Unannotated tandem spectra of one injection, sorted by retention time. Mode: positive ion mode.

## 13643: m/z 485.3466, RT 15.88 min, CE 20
422.2199	30
326.1032	34
292.2310	24
247.2097	28
209.1156	24
204.9966	23
135.0022	35
60.0468	34
58.0731	33
45.0331	100

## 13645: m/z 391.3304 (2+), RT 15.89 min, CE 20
479.3306	31
460.1767	27
331.1855	38
278.1013	28
220.0659	33
184.0708	96
85.1003	33
71.0844	27
57.0697	36
43.0537	100

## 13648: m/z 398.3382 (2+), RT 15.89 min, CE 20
264.2667	45
262.2530	28
185.0757	29
184.0724	100
86.0950	15
71.0840	21
69.0711	13
57.0700	61
45.0335	43
41.0382	27

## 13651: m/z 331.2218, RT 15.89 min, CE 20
331.2218	100
212.8702	40
191.0885	48
184.0768	44
92.9263	12
57.0700	66

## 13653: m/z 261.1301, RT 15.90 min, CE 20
261.1310	100

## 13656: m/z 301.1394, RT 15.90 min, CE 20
301.1363	100
245.1575	13
179.8897	13
45.0332	72

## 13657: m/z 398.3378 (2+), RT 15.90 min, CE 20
265.2705	20
264.2655	68
262.2488	24
185.0759	44
184.0726	100
143.0007	21
124.9994	44
121.0632	33
86.0951	20
45.0332	43

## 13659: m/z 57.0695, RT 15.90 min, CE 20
42.0337	100

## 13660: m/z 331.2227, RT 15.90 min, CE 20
331.2237	100
327.7510	10
312.3246	33
296.9601	10
227.1800	23
221.8769	10
184.0724	27
147.0668	46
41.0368	48

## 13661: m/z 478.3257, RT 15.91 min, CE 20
462.2901	76
420.2825	50
314.1961	84
265.9420	18
253.1926	100
204.9394	56
181.0508	34

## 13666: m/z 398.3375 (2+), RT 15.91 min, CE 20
478.3283	17
293.1459	18
264.2661	51
184.0714	100
180.1369	17
61.0398	17
57.0694	59
56.0475	25
55.0521	17
45.0330	54

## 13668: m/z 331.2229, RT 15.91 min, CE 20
328.0598	23
240.2664	84
196.9419	10
91.0539	100

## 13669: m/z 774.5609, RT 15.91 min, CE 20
772.6089	5
772.5667	5
772.5434	5
772.4807	6
756.5539	5
726.5601	6
185.0758	10
184.0722	100
159.1091	6
125.0006	10

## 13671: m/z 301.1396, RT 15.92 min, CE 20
301.1389	100
255.2508	22
252.2659	28
245.1184	16
228.1480	23
118.9963	17
95.0839	16
90.9750	12
57.0699	44
45.0324	32

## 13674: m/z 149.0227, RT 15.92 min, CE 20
139.1848	100
106.3321	100

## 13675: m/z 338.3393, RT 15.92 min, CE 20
321.3150	100
269.2644	39
236.2357	38
156.9780	35
153.9965	56
142.9612	74
71.0844	36
62.0615	53
57.0696	70
41.0402	46

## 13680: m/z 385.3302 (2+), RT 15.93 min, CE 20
264.2656	39
262.2517	37
184.0728	100
96.9202	20
60.0816	17
57.0691	24
45.0332	28
43.0590	20
43.0541	34
40.9616	20

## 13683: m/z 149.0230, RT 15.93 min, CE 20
82.8978	100
56.1853	100

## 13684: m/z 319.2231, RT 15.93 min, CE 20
305.1129	100
151.2510	20
146.9864	20
89.1445	20

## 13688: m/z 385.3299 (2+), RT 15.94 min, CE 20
185.0744	25
184.0724	100
98.9851	25
71.0849	47
70.0653	26
67.0532	41
59.9917	27
57.0678	23
53.0028	36
41.0392	33

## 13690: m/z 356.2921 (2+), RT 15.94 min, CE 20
283.1725	23
264.2667	66
263.2544	35
262.2484	100
184.0730	45
72.0767	52
58.0644	26
57.0702	39
55.0540	29
44.0497	40

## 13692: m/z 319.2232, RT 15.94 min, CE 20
319.2246	57
280.7788	18
236.8761	100
143.0848	67
40.9624	96

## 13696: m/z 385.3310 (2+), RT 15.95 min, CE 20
264.2668	27
262.2520	26
220.0247	15
184.0722	100
124.9996	15
91.0537	18
86.0956	19
71.0875	16
57.0700	20
43.0541	19

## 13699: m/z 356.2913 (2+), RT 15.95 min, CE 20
426.3869	10
358.1489	13
280.9189	17
279.2292	15
263.2537	14
262.2468	9
184.0727	100
166.0594	10
124.9991	13
58.0668	15

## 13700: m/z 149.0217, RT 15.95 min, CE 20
67.0967	24
65.0387	100
45.1991	24

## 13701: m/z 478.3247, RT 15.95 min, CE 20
476.3806	63
469.9287	13
430.3754	13
396.1475	84
308.2954	40
308.0010	60
176.9902	100
153.9809	63
71.0850	57
57.0713	67

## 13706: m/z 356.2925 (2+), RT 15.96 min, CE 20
291.8870	17
184.0724	100
166.0629	13
104.1073	22
69.6002	20
67.0540	21
57.0706	26
45.0332	16
44.0587	15
43.0544	39

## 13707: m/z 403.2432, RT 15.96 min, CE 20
403.2441	100
325.1641	23
262.2531	23
195.0687	27
184.9209	26
171.9662	23
169.1015	31
140.9860	22
129.0678	43
86.0974	32

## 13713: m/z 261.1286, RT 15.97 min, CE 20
261.1291	100
246.2810	9
157.8787	9
133.0844	48
67.0552	47

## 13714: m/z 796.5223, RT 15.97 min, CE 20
794.5966	5
794.5570	5
782.5615	5
781.5510	6
780.5447	23
758.5735	5
597.4786	5
185.0756	8
184.0728	100
146.9806	16

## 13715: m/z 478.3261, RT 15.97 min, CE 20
478.3309	38
418.1547	53
353.1382	60
339.2841	62
308.3000	100
142.9387	69
69.9392	16
57.0690	64

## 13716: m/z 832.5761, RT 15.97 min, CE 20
832.5725	66
830.6621	31
830.5575	24
653.4763	24
652.5987	100
651.5352	37
649.5190	24
628.5432	34
184.0729	73
146.9837	67

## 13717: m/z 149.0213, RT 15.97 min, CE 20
136.2026	16
136.1274	16
65.0384	100

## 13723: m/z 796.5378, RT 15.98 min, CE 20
794.5988	7
794.5412	6
782.5586	5
626.5820	5
613.4751	4
597.4846	4
184.0726	100
146.9805	6
125.0004	8
60.0797	4

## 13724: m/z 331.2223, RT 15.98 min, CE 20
331.2257	20
313.1992	22
219.2626	11
130.0844	44
55.0540	100

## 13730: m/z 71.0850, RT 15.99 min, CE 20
68.2357	100

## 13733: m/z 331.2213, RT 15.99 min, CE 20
331.2235	46
319.7201	83
193.7785	15
85.8865	15
43.0528	100

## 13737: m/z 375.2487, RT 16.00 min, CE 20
375.2490	100
370.2417	2
324.9542	2
296.1238	5
258.1011	2
249.1077	5
176.0633	7
90.8771	2
57.0683	2

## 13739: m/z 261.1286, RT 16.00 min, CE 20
261.1324	100
180.7255	24
129.2553	24
107.9982	24

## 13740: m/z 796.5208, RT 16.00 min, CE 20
794.5994	6
781.5492	7
780.5455	10
758.5676	6
611.4609	7
597.4828	8
205.7691	6
184.0728	100
124.9988	6
86.0961	8

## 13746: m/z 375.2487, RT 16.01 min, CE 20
375.2493	100
330.3309	5
317.2262	12
241.9073	7
186.0745	16
162.2053	2
156.9458	16
120.0786	12
71.0849	18
50.0236	2

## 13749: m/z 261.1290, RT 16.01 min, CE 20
246.1109	100
123.9012	17
103.0770	17
59.0349	92

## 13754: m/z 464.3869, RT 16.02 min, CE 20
464.3872	100
420.1657	4
366.1025	3
337.1568	3
325.1069	4
259.1679	5
249.0906	7
184.0753	6
158.0784	8
72.0445	5

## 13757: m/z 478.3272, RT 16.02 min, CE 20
478.3219	76
451.4897	18
303.0034	18
257.7401	18
217.0797	84
172.9156	100
135.0037	86

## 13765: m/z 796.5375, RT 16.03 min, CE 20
796.5486	8
782.5605	5
780.5458	12
736.5632	5
721.4793	5
613.4764	6
612.5654	6
184.0724	100
146.9798	8
124.9999	6

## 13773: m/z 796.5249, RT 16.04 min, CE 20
796.5270	11
781.5484	10
780.5467	15
675.8002	5
612.4614	6
184.0730	100
162.9536	10
146.9809	12
124.9993	10
55.0540	5

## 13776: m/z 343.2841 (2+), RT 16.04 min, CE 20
265.2679	15
264.2666	52
184.0726	100
125.0018	15
86.0935	11
71.0859	12
71.0714	20
55.0537	16
45.0332	14
43.0542	13

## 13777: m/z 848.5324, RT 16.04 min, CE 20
848.5450	62
846.5528	44
782.5562	61
780.5433	100
735.6536	45
665.5034	57
663.4901	51
597.4761	48
184.0744	64
146.9813	53

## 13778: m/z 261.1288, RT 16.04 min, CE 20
261.1272	100
175.0738	71
139.0535	79

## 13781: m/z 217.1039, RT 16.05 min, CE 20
132.2386	100

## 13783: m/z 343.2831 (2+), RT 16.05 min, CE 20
287.1268	15
265.2723	44
264.2678	64
256.2645	26
184.0725	100
124.9990	16
86.0947	20
56.0486	15
45.0333	41
43.0540	32

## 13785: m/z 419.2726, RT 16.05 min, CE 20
419.2743	100
417.1235	5
385.1416	14
281.0020	19
231.1009	22
214.9274	5
127.0329	17
122.9736	20
43.0536	30

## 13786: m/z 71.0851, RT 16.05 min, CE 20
70.9420	100

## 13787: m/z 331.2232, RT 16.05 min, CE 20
319.4191	16
260.0953	49
256.4020	16
184.0691	100
171.6263	16

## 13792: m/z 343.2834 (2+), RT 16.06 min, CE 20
265.2699	11
264.2653	49
236.2311	11
184.0729	100
124.9974	12
57.0781	11
57.0698	28
55.0538	15
44.0568	16
43.0534	44

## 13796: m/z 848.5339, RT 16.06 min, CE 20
848.5264	39
846.5466	28
780.5509	44
665.5102	52
599.4940	40
597.4823	32
276.8400	26
268.9602	28
184.0715	100
146.9777	40

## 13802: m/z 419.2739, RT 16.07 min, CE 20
419.2758	100
383.3238	13
298.2728	6
246.2288	20
183.1888	11
181.0245	6
170.9943	9
163.0160	7
108.0798	15
43.0527	21

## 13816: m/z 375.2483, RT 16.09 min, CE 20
375.2491	100
296.1289	8
261.2185	7
260.8882	5
232.7653	10
154.0954	6
88.0220	8

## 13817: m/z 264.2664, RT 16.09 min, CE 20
146.1264	17
125.0584	72
84.9712	17
69.0705	59
68.0242	100
51.0134	17

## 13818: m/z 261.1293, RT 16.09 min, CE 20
261.1294	100
228.1576	3
218.2188	13

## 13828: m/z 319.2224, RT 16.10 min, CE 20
319.2202	100
259.2387	60
228.0294	22

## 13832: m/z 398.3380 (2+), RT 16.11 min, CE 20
262.2508	42
184.0730	87
124.9984	100
60.0807	33
57.0689	54
55.0533	52
53.0013	35
46.0643	36
45.0336	84
43.0555	31

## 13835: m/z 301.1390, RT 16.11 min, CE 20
256.2613	70
105.0670	52
73.0275	74
41.0392	100

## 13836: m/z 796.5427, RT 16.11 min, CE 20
796.5385	13
794.6021	7
794.5689	7
781.5585	6
780.5468	9
758.5698	5
185.0746	5
184.0730	100
124.9989	6
60.0801	11

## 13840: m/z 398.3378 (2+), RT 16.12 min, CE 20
362.2564	11
265.2682	9
264.2665	43
262.2421	11
185.0744	11
184.0734	100
85.1002	11
57.0695	18
45.0329	22
43.0542	16

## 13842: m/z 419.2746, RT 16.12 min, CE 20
419.2746	100
353.2634	7
340.1529	8
274.2621	10
222.9997	11
209.0212	7
168.0414	7
128.0060	11
56.0568	9
43.0539	10

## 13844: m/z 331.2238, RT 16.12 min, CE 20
331.2195	45
313.2716	60
129.8727	100
62.0853	14

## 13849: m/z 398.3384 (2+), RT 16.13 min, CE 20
370.7463	13
271.1526	14
265.2690	27
264.2647	21
185.0687	18
184.0718	100
124.9995	16
57.0707	30
46.0646	17
45.0319	21

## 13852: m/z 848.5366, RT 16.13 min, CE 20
848.5328	66
781.5474	29
780.5476	38
668.5182	33
599.4952	28
184.0731	100
162.9545	45
146.9810	61
125.0002	24
123.0785	24

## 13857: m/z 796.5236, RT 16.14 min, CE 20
796.5334	14
794.5942	12
780.5469	19
611.4543	6
365.0828	16
185.0754	8
184.0727	100
162.9550	10
146.9808	25
57.0689	6

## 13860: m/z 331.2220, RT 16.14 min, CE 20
331.2207	82
315.1780	61
312.3271	65
223.8596	16
124.0272	16
43.0538	100

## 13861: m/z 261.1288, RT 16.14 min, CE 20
261.1300	49
247.1349	40
191.1793	100
170.0691	16
134.1213	16

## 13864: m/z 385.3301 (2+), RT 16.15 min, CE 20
284.5897	20
264.2651	40
184.0720	100
184.0497	16
125.0015	18
96.0798	17
65.0383	14
45.0567	18
44.0548	15
42.0420	17

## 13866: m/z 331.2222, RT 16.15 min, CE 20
314.1399	82
233.2568	20
224.1539	100
118.9224	20

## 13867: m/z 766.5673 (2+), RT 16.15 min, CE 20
768.5801	14
766.5684	23
764.5565	14
758.5591	9
729.5655	9
598.4807	11
583.4664	11
465.2314	9
184.0727	100
146.9836	12

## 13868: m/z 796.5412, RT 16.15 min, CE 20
796.5508	10
794.5308	7
781.5549	8
780.5501	14
759.5686	6
611.4627	6
339.2898	6
184.0723	100
162.9565	8
100.1667	5

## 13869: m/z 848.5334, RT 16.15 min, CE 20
848.5307	99
846.5573	31
782.5012	31
781.5440	40
780.5490	100
626.5253	38
597.4819	82
575.4955	49
188.1035	32
146.9801	57

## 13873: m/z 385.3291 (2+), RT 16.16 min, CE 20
264.2662	9
211.1313	13
185.0761	11
184.0721	100
137.1321	8
124.9974	9
67.0543	14
55.0551	14
45.0436	13
43.0555	13

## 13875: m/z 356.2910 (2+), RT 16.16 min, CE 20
358.3630	28
262.2513	23
184.0735	100
155.0305	45
124.9985	33
62.9833	15
58.7324	8
58.0646	44
44.0127	38
41.0389	32

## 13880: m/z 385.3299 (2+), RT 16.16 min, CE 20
387.2097	22
303.1736	23
264.2686	26
236.2377	20
184.0717	100
142.0270	26
104.1059	25
71.0858	24
60.0820	22
57.0693	42

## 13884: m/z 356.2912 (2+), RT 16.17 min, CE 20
406.3786	44
358.9727	26
263.2551	38
262.2507	42
184.0858	32
184.0731	68
135.0422	33
58.0662	100
55.0555	74
41.0390	51

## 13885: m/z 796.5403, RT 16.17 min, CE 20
796.5447	9
794.5386	6
782.5619	7
781.5571	6
780.5441	11
575.5003	8
185.0737	7
184.0722	100
146.9816	19
86.0973	8

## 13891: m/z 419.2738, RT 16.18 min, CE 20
419.2736	100
383.3317	5
363.1653	6
339.2859	4
272.9913	6
226.0443	9
189.0033	9
155.0108	6
149.1319	8
41.0420	7

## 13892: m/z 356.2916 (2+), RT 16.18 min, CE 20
265.2688	31
264.2677	35
262.2498	100
249.0433	30
184.0728	89
124.9985	45
111.0810	46
86.0965	46
62.0594	38
57.0689	44

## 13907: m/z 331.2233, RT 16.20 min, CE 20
147.0758	96
137.0567	81
132.0520	83
57.0722	57
55.0533	100

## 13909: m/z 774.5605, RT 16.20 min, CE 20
772.6182	10
772.5820	11
766.5223	4
756.5445	12
677.5344	4
626.3174	4
498.8940	4
185.0763	10
184.0722	100
45.0333	4

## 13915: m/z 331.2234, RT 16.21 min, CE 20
331.2204	100
218.7834	7
151.1278	17
151.1122	54
62.9805	48
57.0677	42

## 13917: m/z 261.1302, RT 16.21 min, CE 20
261.1288	100
223.3026	14
89.4623	14
69.0692	65
46.8647	14

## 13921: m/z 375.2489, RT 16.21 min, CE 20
375.2499	100
258.1111	5
158.9652	6
150.1124	7
43.0548	11

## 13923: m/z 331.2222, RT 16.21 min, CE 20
331.2258	100
294.1014	28
46.3646	28

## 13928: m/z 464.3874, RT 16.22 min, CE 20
464.3875	100
436.3098	7
418.8303	11
405.3212	13
387.0786	13
377.1873	9
293.2806	9
264.9491	7
213.0371	7
171.0625	12

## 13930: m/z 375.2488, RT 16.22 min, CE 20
375.2475	100
297.8264	3
279.2534	2
274.9469	2
176.2029	2
129.0017	2
105.0703	10

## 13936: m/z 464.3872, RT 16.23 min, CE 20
464.3881	100
418.2704	10
387.0807	9
334.1642	8
304.2442	10
209.1323	16
128.0751	3
127.0362	11
98.0338	15
73.9172	4

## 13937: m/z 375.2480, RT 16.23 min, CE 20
375.2488	100
294.9646	2
275.7658	2
262.0529	4
238.2959	2
184.0713	6
128.0612	9
57.0688	15
55.9523	2

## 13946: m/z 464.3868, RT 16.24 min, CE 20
464.3864	100
425.1449	5
406.2993	6
337.1590	5
281.0429	6
269.2101	5
261.0467	5
168.0155	6
156.0790	8
45.0333	6

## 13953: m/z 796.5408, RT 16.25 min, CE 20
796.5414	10
782.5663	7
781.5455	7
780.5479	10
778.5316	6
247.7285	6
223.1334	6
185.0757	7
184.0726	100
146.9817	9

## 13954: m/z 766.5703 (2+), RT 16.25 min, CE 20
780.5414	10
768.5822	13
766.5757	23
764.5480	11
758.5654	10
751.5747	9
568.5029	12
184.0725	100
146.9822	9
57.0710	8

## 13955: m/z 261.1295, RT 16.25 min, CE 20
261.1291	100
161.0383	13
156.8534	13
45.0332	75

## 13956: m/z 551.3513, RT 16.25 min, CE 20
551.3523	100
549.1028	7
466.2442	32
369.3534	12
368.3238	16
313.2803	17
287.1437	18
271.1479	33
184.0717	28
60.0807	17

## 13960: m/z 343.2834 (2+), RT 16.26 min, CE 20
265.2701	19
264.2657	100
184.0716	70
135.1169	16
124.9973	21
79.0522	14
71.0726	20
57.0700	69
55.0541	33
43.0415	13

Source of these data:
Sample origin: Homo sapiens
MS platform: Bruker TIMS tof MS
Material: urine
Extract: FASP residue (concentrate)
Run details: chromatography: Reversed phase; Bruker Intensity Solo 1.8 C18-2 (2.1 × 100 mm 1.8 μm 90 Å)
Data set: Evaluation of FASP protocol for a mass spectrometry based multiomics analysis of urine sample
